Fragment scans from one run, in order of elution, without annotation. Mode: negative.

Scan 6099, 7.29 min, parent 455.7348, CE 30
peak_mz, Relative
202.079, 1000
203.086, 440
236.860, 207
201.071, 103
202.055, 61

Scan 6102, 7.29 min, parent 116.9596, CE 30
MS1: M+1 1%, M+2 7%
peak_mz, Relative
60.993, 1000
72.970, 544
95.986, 85

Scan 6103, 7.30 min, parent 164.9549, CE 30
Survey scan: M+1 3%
peak_mz, Relative
164.955, 1000
98.963, 212
149.010, 34
121.030, 32
147.044, 9

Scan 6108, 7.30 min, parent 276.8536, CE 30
peak_mz, Relative
220.887, 1000
202.079, 372
203.087, 169
201.072, 62
56.996, 46
238.899, 36

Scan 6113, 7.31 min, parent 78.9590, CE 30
peak_mz, Relative
78.959, 1000
47.099, 12
62.890, 11
68.155, 11

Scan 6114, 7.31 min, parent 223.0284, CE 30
peak_mz, Relative
223.028, 1000
202.079, 631
203.086, 258
56.996, 173
201.070, 83
126.056, 64
202.055, 34
72.970, 31
74.968, 25

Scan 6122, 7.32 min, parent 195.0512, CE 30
peak_mz, Relative
56.996, 1000
138.941, 511
176.896, 470
156.952, 370
73.073, 170

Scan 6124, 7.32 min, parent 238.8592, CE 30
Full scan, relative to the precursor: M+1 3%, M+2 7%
peak_mz, Relative
72.970, 1000
238.860, 972
223.028, 489
202.079, 439
74.968, 425
203.086, 200
95.986, 148
60.993, 112
97.984, 59
201.071, 45
156.939, 35

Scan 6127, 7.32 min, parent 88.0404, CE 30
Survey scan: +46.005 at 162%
peak_mz, Relative
88.040, 1000
43.019, 77
61.949, 39
73.012, 38

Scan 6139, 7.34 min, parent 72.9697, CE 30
peak_mz, Relative
72.970, 1000
44.998, 211
41.999, 157
63.149, 128

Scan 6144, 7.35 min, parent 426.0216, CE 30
peak_mz, Relative
202.079, 1000
203.087, 389
201.071, 86
61.988, 49

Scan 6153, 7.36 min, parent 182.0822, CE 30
peak_mz, Relative
112.961, 1000

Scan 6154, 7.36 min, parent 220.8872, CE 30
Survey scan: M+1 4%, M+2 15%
peak_mz, Relative
220.887, 1000
178.984, 812
56.996, 792
202.079, 651
203.086, 268
72.970, 236
201.071, 73
202.102, 33
60.993, 31
95.986, 31
80.012, 26

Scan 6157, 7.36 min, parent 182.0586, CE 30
peak_mz, Relative
112.961, 1000
152.289, 57
176.284, 49
52.144, 45
42.063, 43
80.482, 42

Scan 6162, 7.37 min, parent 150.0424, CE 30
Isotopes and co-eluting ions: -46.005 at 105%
peak_mz, Relative
94.981, 1000
150.042, 652

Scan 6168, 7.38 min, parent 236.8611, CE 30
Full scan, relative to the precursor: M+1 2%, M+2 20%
peak_mz, Relative
72.970, 1000
236.861, 691
202.079, 163
95.986, 141
60.993, 98
203.086, 86
116.929, 77

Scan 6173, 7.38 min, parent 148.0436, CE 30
peak_mz, Relative
66.010, 1000
92.013, 908
46.996, 578
64.007, 463
88.041, 453
121.028, 448

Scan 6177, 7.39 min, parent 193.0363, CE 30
peak_mz, Relative
78.959, 1000
157.002, 336
112.012, 333
173.790, 257

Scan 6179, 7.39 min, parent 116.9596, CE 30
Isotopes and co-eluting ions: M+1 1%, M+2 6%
peak_mz, Relative
60.993, 1000
72.970, 586
95.986, 88

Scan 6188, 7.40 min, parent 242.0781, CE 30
peak_mz, Relative
202.079, 1000
203.086, 485
198.114, 115
93.018, 91
201.071, 90
225.027, 84
223.110, 70
126.056, 56
65.912, 39
226.030, 34
134.964, 34
224.974, 33
73.030, 30

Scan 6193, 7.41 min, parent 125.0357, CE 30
peak_mz, Relative
41.999, 1000
125.036, 733

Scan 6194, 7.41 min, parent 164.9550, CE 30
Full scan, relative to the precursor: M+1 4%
peak_mz, Relative
164.955, 1000
98.963, 201
121.030, 58
149.010, 33
97.970, 11

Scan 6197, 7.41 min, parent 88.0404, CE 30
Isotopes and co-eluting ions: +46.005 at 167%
peak_mz, Relative
88.040, 1000
43.019, 114

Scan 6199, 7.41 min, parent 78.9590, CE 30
peak_mz, Relative
78.959, 1000
40.059, 12
49.311, 11
70.394, 11
53.428, 11
49.129, 11

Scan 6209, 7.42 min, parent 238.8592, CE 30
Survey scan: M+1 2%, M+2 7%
peak_mz, Relative
223.028, 1000
238.859, 912
72.970, 883
202.079, 495
74.968, 422
203.086, 275
60.993, 117
95.985, 109
91.022, 67
97.984, 61
201.070, 47
156.940, 46
223.056, 40

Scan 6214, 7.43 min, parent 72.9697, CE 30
peak_mz, Relative
72.970, 1000
44.998, 284
41.115, 135

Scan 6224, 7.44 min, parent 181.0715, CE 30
peak_mz, Relative
152.819, 1000
149.809, 999
146.990, 853
175.853, 833

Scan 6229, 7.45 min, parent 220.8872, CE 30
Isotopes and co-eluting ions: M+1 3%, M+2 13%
peak_mz, Relative
220.887, 1000
56.996, 770
202.079, 312
72.970, 251
203.086, 163
178.984, 132
95.986, 37
201.072, 33
80.012, 29

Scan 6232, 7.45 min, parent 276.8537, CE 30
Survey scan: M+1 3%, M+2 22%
peak_mz, Relative
220.887, 1000
202.079, 247
203.086, 115
56.996, 52
201.071, 37
238.898, 35

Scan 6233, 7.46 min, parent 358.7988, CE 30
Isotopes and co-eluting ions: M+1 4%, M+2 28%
peak_mz, Relative
220.887, 1000
202.079, 349
236.861, 161
203.087, 157
201.072, 59

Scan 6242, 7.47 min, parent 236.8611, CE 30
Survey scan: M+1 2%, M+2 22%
peak_mz, Relative
72.970, 1000
236.861, 725
202.079, 164
95.986, 158
60.993, 98
203.086, 82

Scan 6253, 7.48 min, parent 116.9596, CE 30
peak_mz, Relative
60.993, 1000
72.970, 579
95.986, 69

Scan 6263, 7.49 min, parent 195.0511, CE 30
peak_mz, Relative
56.996, 1000
138.942, 488
156.952, 250
176.929, 135
176.896, 110
80.012, 44

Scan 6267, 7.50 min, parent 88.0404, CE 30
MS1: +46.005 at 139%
peak_mz, Relative
88.040, 1000
43.019, 66
59.014, 38
73.011, 33

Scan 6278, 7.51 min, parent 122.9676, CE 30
peak_mz, Relative
56.996, 1000
122.968, 366
41.999, 66
80.012, 56

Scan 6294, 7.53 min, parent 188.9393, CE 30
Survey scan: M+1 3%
peak_mz, Relative
188.939, 1000
56.996, 898
150.947, 47
80.012, 33

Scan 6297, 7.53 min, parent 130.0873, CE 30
peak_mz, Relative
130.087, 1000
128.035, 284

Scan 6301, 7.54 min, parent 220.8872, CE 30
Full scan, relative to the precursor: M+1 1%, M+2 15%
peak_mz, Relative
220.887, 1000
56.996, 775
72.970, 235
202.079, 204
203.086, 91
95.986, 38
80.012, 36
59.014, 36
178.984, 28
59.985, 26
60.993, 26
201.071, 25

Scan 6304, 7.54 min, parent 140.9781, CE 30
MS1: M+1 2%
peak_mz, Relative
56.996, 1000
74.994, 293
41.999, 187
40.019, 173
66.097, 67

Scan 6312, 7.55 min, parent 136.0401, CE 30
peak_mz, Relative
109.942, 1000
94.981, 647
66.010, 227
93.021, 210
76.970, 153
108.032, 134
78.959, 75
109.016, 48
51.015, 42
65.999, 40
98.006, 39
41.999, 37
83.036, 35

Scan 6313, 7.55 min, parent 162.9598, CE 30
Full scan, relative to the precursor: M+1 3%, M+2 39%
peak_mz, Relative
56.996, 1000
162.958, 585
140.978, 448
122.968, 347
96.966, 95
80.012, 47

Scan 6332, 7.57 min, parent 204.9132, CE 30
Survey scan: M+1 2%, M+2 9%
peak_mz, Relative
204.913, 1000
56.996, 792
202.079, 146
203.086, 78
59.014, 54
72.970, 44
80.012, 37

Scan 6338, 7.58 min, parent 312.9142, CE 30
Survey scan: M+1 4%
peak_mz, Relative
188.939, 1000
202.079, 588
206.950, 586
206.912, 386
203.086, 247
228.932, 236
189.943, 80
204.912, 80
190.944, 72
205.916, 69
201.071, 60
208.955, 55
207.954, 48
162.961, 34

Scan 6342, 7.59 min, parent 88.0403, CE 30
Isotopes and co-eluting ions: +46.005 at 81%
peak_mz, Relative
88.040, 1000
43.019, 94
59.014, 50
73.012, 42

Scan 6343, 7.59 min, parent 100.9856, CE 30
peak_mz, Relative
56.996, 1000
60.993, 133
80.012, 43

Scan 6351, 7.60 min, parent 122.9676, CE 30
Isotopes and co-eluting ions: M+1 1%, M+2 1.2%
peak_mz, Relative
56.996, 1000
122.968, 323
59.985, 50
80.012, 43

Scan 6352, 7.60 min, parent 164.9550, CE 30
peak_mz, Relative
164.955, 1000
56.996, 231
98.963, 228
58.992, 46
149.010, 37
124.972, 33
123.971, 32
142.983, 32
141.982, 31
140.978, 27
122.968, 21

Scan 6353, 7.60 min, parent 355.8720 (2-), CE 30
peak_mz, Relative
400.867, 1000
188.939, 875
202.079, 839
416.841, 686
294.904, 566
310.878, 537
206.950, 454
203.086, 423
312.915, 403
204.913, 261
522.810, 121
201.072, 109
328.888, 59
506.834, 53
401.874, 45
202.102, 44
417.846, 40
188.961, 33

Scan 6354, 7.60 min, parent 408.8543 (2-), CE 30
peak_mz, Relative
400.867, 1000
416.841, 755
294.904, 385
202.079, 309
310.877, 257
312.915, 225
188.939, 179
203.086, 154
206.950, 68
522.806, 68
506.832, 67
418.842, 56
204.913, 45
401.871, 42
628.771, 40
417.847, 36
201.071, 32

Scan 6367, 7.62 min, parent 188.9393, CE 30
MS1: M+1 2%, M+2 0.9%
peak_mz, Relative
188.939, 1000
56.996, 726
80.012, 48
162.960, 36
149.081, 23
61.998, 22

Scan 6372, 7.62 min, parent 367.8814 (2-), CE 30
peak_mz, Relative
400.867, 1000
310.878, 621
294.904, 537
188.939, 390
312.915, 339
202.079, 245
506.832, 240
206.950, 165
334.896, 161
203.086, 121
228.931, 94
612.797, 87
326.852, 72
311.880, 59
401.871, 58
312.875, 56
328.889, 54
204.913, 52

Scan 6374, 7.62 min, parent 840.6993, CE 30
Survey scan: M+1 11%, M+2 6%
peak_mz, Relative
734.735, 1000
840.699, 616
718.761, 603
202.079, 276
612.797, 262
628.770, 166
203.086, 121
787.720, 60
726.747, 58
735.743, 45
719.761, 45
779.730, 36

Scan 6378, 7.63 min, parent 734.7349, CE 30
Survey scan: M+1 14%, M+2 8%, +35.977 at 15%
peak_mz, Relative
628.770, 1000
612.796, 792
202.079, 376
734.734, 347
506.830, 289
203.086, 176
681.752, 147
522.806, 134
620.783, 126
673.766, 77
400.867, 59
567.806, 44
201.072, 42
629.774, 40
613.801, 36

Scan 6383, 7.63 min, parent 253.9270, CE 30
peak_mz, Relative
202.079, 1000
106.986, 584
203.086, 472
188.939, 207
201.071, 143
206.951, 92
183.778, 36

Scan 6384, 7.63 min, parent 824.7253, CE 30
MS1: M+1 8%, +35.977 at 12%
peak_mz, Relative
718.761, 1000
824.726, 572
612.797, 194
202.079, 143
203.087, 67
719.764, 63
771.747, 49

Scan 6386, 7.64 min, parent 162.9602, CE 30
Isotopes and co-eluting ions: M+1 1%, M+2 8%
peak_mz, Relative
56.996, 1000
140.978, 444
122.968, 346
162.959, 301
80.012, 44

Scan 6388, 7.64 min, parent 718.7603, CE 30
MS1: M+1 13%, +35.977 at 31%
peak_mz, Relative
612.797, 1000
718.761, 248
202.079, 181
506.832, 168
665.778, 131
203.086, 74
613.800, 46

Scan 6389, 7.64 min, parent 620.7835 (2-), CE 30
peak_mz, Relative
567.800, 1000
620.782, 955
202.079, 688
400.867, 643
506.831, 413
559.814, 377
203.086, 329
612.797, 265
734.735, 258
718.755, 230
628.770, 187
522.801, 180
840.702, 174
188.940, 164
564.781, 155
416.842, 148
580.764, 112
201.070, 111

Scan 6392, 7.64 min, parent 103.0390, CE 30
peak_mz, Relative
56.996, 1000
103.040, 344
56.039, 262

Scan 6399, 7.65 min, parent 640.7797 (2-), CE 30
peak_mz, Relative
620.783, 1000
612.796, 555
567.800, 317
202.079, 293
559.814, 275
400.867, 153
203.087, 151
621.286, 110
506.832, 98
621.784, 85
613.295, 66
824.725, 57
718.765, 53
840.696, 53
560.320, 48
734.737, 47
188.941, 37
201.072, 37

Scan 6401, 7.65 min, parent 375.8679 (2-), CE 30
peak_mz, Relative
294.904, 1000
400.867, 916
312.914, 689
188.939, 476
416.841, 373
310.877, 327
202.079, 246
206.950, 243
506.832, 176
522.806, 151
334.896, 127
203.086, 125
228.931, 81
628.772, 68
351.888, 65
204.913, 64
612.799, 57
726.766, 44

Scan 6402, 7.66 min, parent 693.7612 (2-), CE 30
peak_mz, Relative
673.764, 1000
612.795, 703
665.777, 402
620.783, 286
202.079, 251
203.086, 134
674.263, 131
674.766, 82
400.865, 70
506.834, 68
652.789, 59
613.796, 52
666.278, 48
559.816, 40
621.288, 38
628.775, 35
641.777, 35
613.299, 31

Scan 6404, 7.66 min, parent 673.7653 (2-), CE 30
peak_mz, Relative
620.783, 1000
673.765, 659
612.796, 485
202.079, 321
559.813, 230
567.801, 212
400.866, 189
203.086, 156
621.284, 110
621.780, 85
506.831, 65
946.661, 58
824.727, 58
188.940, 55
718.762, 48
734.738, 44
930.688, 42
628.769, 40

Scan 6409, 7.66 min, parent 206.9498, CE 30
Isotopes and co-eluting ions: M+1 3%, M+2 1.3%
peak_mz, Relative
202.079, 1000
203.086, 507
56.996, 275
201.072, 93
84.991, 49

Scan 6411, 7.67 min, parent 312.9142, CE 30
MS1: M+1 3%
peak_mz, Relative
202.079, 1000
188.939, 960
206.950, 597
203.086, 524
206.912, 343
228.932, 244
201.071, 131
190.944, 106
204.914, 68
207.952, 66
208.955, 55
189.942, 54
256.927, 38
162.960, 35
246.931, 34
91.022, 34
205.918, 33
173.010, 31

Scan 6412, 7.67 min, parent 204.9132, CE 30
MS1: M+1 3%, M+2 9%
peak_mz, Relative
204.913, 1000
56.996, 744
59.014, 388
202.079, 251
203.087, 117
99.006, 63
72.970, 43
80.012, 33
201.071, 32
58.030, 25

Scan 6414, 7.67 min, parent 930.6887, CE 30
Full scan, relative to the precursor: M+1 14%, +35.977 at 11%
peak_mz, Relative
824.724, 1000
930.688, 798
718.760, 153
202.079, 153
203.086, 76
877.707, 70
825.728, 66

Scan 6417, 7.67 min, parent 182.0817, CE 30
peak_mz, Relative
112.961, 1000
159.009, 51
80.904, 38

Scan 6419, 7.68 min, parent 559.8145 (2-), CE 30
peak_mz, Relative
400.867, 1000
506.832, 962
612.796, 761
202.079, 410
718.761, 410
559.815, 349
203.086, 201
824.722, 134
294.904, 132
188.940, 106
930.685, 104
1036.659, 69
201.072, 60
401.873, 54
312.915, 53
507.836, 53
613.802, 47
507.337, 38

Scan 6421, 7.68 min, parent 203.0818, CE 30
peak_mz, Relative
162.960, 1000
56.996, 215
140.978, 113
122.967, 95

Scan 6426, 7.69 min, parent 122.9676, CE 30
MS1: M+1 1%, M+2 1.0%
peak_mz, Relative
56.996, 1000
122.968, 302

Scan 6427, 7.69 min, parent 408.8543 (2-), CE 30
peak_mz, Relative
400.867, 1000
416.841, 736
294.903, 371
202.079, 262
312.914, 217
310.877, 213
188.939, 163
203.086, 98
206.950, 75
506.830, 70
522.806, 60
401.869, 47
418.839, 39
204.912, 34
628.771, 34

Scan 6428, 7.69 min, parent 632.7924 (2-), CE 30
peak_mz, Relative
612.797, 1000
559.815, 339
613.298, 143
400.868, 93
202.079, 91
506.833, 65
718.761, 62
824.725, 59
203.086, 48
613.799, 45
560.317, 32

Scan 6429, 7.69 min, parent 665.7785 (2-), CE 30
peak_mz, Relative
612.796, 1000
665.778, 634
559.814, 226
202.079, 140
400.867, 138
613.297, 107
824.725, 81
506.831, 69
718.761, 66
203.086, 66
930.690, 61
613.798, 40
1036.666, 37
188.939, 33

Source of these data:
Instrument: Thermo Orbitrap Exploris 120
Run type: pooled QC
Run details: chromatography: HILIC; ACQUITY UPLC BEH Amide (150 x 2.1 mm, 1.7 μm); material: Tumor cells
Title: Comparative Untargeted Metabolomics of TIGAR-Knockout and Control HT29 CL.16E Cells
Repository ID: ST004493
